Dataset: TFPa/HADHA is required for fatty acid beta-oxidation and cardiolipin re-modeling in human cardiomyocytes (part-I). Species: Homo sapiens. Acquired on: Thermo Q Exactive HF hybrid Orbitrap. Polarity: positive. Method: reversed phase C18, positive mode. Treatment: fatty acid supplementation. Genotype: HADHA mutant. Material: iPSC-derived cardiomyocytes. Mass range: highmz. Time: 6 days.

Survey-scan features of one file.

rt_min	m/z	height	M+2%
4.92	1586.081	4.7e5	-
4.92	1525.161	4.6e5	-
4.92	1933.419	4.3e5	-
4.92	1962.402	3.8e5	-
4.92	1574.110	3.8e5	-
4.92	1517.429	3.8e5	-
4.92	1576.110	3.7e5	-
4.92	1676.108	3.6e5	73
4.92	1516.132	2.1e8	47
4.92	1475.152	2.0e6	46
4.92	1515.901	1.1e6	55
4.93	1930.883	3.8e5	-
4.93	1916.897	3.7e5	-
4.95	1538.113	7.6e6	-
4.95	1538.619	1.1e6	46
4.95	1527.617	9.8e5	-
4.95	1528.139	9.5e5	-
4.95	1564.625	5.3e5	-
4.95	1448.072	4.7e5	-
4.95	1543.590	4.4e5	60
4.96	1255.788	2.7e6	30
4.96	1619.095	5.2e5	-
4.96	1535.117	4.5e5	-
4.97	1593.167	5.2e6	20
4.97	1277.770	1.3e6	30
4.97	1551.619	6.1e5	-
4.97	1581.102	4.6e5	-
4.97	1542.147	4.2e7	48
4.97	1564.130	3.6e6	-
4.97	1498.084	3.4e6	50
4.97	1532.104	1.1e6	64
4.97	1520.051	7.5e5	-
4.97	1554.130	5.5e5	-
4.97	1542.373	3.8e5	-
4.98	1619.189	1.4e6	15
4.98	1623.141	7.6e5	17
4.98	1578.050	3.8e5	-
4.99	1480.034	1.2e6	-
4.99	1529.045	5.6e5	-
4.99	1579.643	4.3e5	-
4.99	1577.633	4.0e5	-
5.00	1568.163	5.0e7	49
5.00	1524.100	8.3e6	52
5.00	1590.145	4.0e6	-
5.00	1546.075	2.3e6	-
5.00	1568.611	6.1e5	38
5.00	1568.394	4.8e5	47
5.00	1472.066	4.4e5	-
5.00	1560.130	3.5e5	-
5.01	1504.132	1.7e6	-
5.01	1576.146	3.8e5	-
5.02	1673.163	6.2e5	44
5.02	1629.098	4.5e5	55
5.02	1695.145	3.5e5	-
5.03	1506.048	8.4e5	-
5.06	1554.049	2.2e6	-
5.06	1655.112	1.4e6	54
5.06	1677.096	4.0e5	72
5.07	1532.073	1.0e7	48
5.07	1574.111	2.2e6	-
5.07	1605.092	3.7e5	-
5.07	1601.156	3.5e5	-
5.07	1512.121	7.7e5	-
5.09	1550.139	2.1e7	46
5.09	1568.163	1.6e7	51
5.09	1530.151	2.2e6	-
5.09	1572.091	2.1e6	-
5.09	1514.064	1.6e6	-
5.09	1500.102	1.6e6	40
5.09	1482.053	1.5e6	54
5.09	1558.086	1.2e6	-
5.09	1507.087	3.6e5	-
5.09	1523.083	3.6e5	-
5.09	1590.149	7.5e5	-
5.11	1559.131	1.3e6	-
5.11	1580.083	9.5e5	66
5.11	1508.081	5.7e5	34
5.11	1540.096	4.5e5	-
5.12	1576.167	5.4e6	-
5.12	1598.132	1.3e6	-
5.12	1209.783	6.9e5	30
5.12	1562.069	6.6e5	-
5.12	1606.114	5.9e5	55
5.14	1628.108	9.7e5	67
5.14	1235.799	4.3e5	30
5.14	1652.109	4.2e5	-
5.14	1594.180	2.2e6	49
5.14	1556.085	1.5e6	-
5.14	1584.172	1.5e6	52
5.14	1527.124	1.3e6	16
5.14	1588.086	5.4e5	63
5.14	1624.159	4.1e5	51
5.15	1602.185	2.2e6	-
5.15	1484.068	8.0e5	44
5.15	1516.070	6.2e5	52
5.15	1566.127	5.4e5	-
5.17	1553.170	3.2e6	-
5.17	1560.176	2.2e6	-
5.17	1528.160	6.2e5	-
5.17	1575.132	4.9e5	-
5.20	1536.175	4.1e6	48
5.20	1510.156	2.0e6	56
5.20	1631.111	6.7e5	49
5.20	1587.195	6.2e5	-
5.20	1679.139	4.3e5	83
5.21	1562.188	3.0e6	49
5.21	1800.134	1.3e6	61
5.21	1703.131	1.1e6	69
5.21	1655.111	1.0e6	-
5.21	1657.144	7.6e5	-
5.21	1628.201	4.6e5	-
5.23	1499.190	3.2e6	51
5.23	1778.153	2.8e6	62
5.23	1588.203	2.3e6	50
5.23	1642.160	1.1e6	67
5.23	1473.169	8.5e5	-
5.23	1523.189	6.5e5	-
5.23	1497.131	5.6e5	-
5.23	1795.180	5.4e5	55
5.23	1565.197	5.4e5	80
5.23	1683.178	5.0e5	52
5.23	1699.177	3.9e5	58
5.24	1462.203	1.3e7	45
5.24	1525.203	8.6e6	48
5.24	1604.198	2.9e6	51
5.24	1621.190	2.4e6	17
5.24	1503.175	8.8e5	-
5.24	1635.079	8.0e5	49
5.24	1449.163	6.4e5	36
5.24	1673.156	6.2e5	56
5.24	1489.167	5.8e5	42
5.24	1485.194	4.2e5	-
5.26	1613.099	8.7e6	51
5.26	1541.198	6.2e6	47
5.26	1578.182	5.6e6	52
5.26	1478.107	1.8e6	-
5.26	1563.078	4.0e5	-
5.26	1496.111	3.9e5	-
5.26	1551.225	3.5e5	-
5.27	1448.048	4.7e7	44
5.27	1508.105	2.5e7	48
5.27	1455.126	2.4e7	44
5.27	1515.183	1.7e7	46
5.27	1568.161	1.3e7	-
5.27	1594.177	8.9e6	56
5.27	1620.186	2.3e6	-
5.27	1470.025	1.6e6	57
5.27	1492.108	1.3e6	-
5.27	1466.058	1.2e6	-
5.27	1530.080	1.2e6	51
5.27	1475.180	1.1e6	33
5.27	1555.184	1.0e6	-
5.27	1639.114	8.7e5	47
5.27	1538.065	7.0e5	-
5.27	1490.058	6.3e5	-
5.27	1448.254	4.3e5	-
5.27	1618.179	3.5e5	-
5.27	1534.120	1.2e7	-
5.27	1528.166	3.1e6	-
5.27	1556.088	4.4e5	-
5.28	1465.167	9.8e6	48
5.28	1481.152	3.3e6	44
5.28	1496.033	5.8e5	71
5.30	1458.089	3.4e7	43
5.30	1518.146	2.9e7	-
5.30	1474.062	2.2e7	47
5.30	1480.065	1.2e6	-
5.31	1564.089	2.4e6	56
5.31	1493.077	6.7e5	-
5.32	1468.132	1.4e8	42
5.32	1590.108	4.1e6	45
5.32	1478.161	2.0e6	48
5.32	1574.125	1.4e6	-
5.32	1468.345	9.3e5	-
5.32	1549.116	4.7e5	-
5.32	1484.322	4.7e5	-
5.32	1542.095	4.0e5	-
5.32	1862.374	3.7e5	-
5.32	1495.591	3.5e5	-
5.32	1484.104	7.9e7	46
5.32	1500.078	3.7e7	47
5.32	1544.161	1.7e7	43
5.32	1560.135	4.9e6	53
5.32	1506.082	2.9e6	-
5.32	1504.164	1.3e6	43
5.32	1586.151	1.2e6	46
5.32	1599.136	5.5e5	-
5.32	1583.116	4.0e5	-
5.33	1615.113	1.9e6	64
5.33	1522.060	1.1e6	-
5.34	1526.089	2.8e6	-
5.35	1494.147	1.0e8	45
5.35	1532.094	2.7e6	-
5.35	1516.132	1.2e6	-
5.35	1494.363	9.6e5	-
5.35	1491.193	7.6e5	-
5.35	1434.087	6.2e5	58
5.36	1510.121	6.8e7	48
5.36	1571.180	1.5e7	19
5.36	1596.193	2.7e6	-
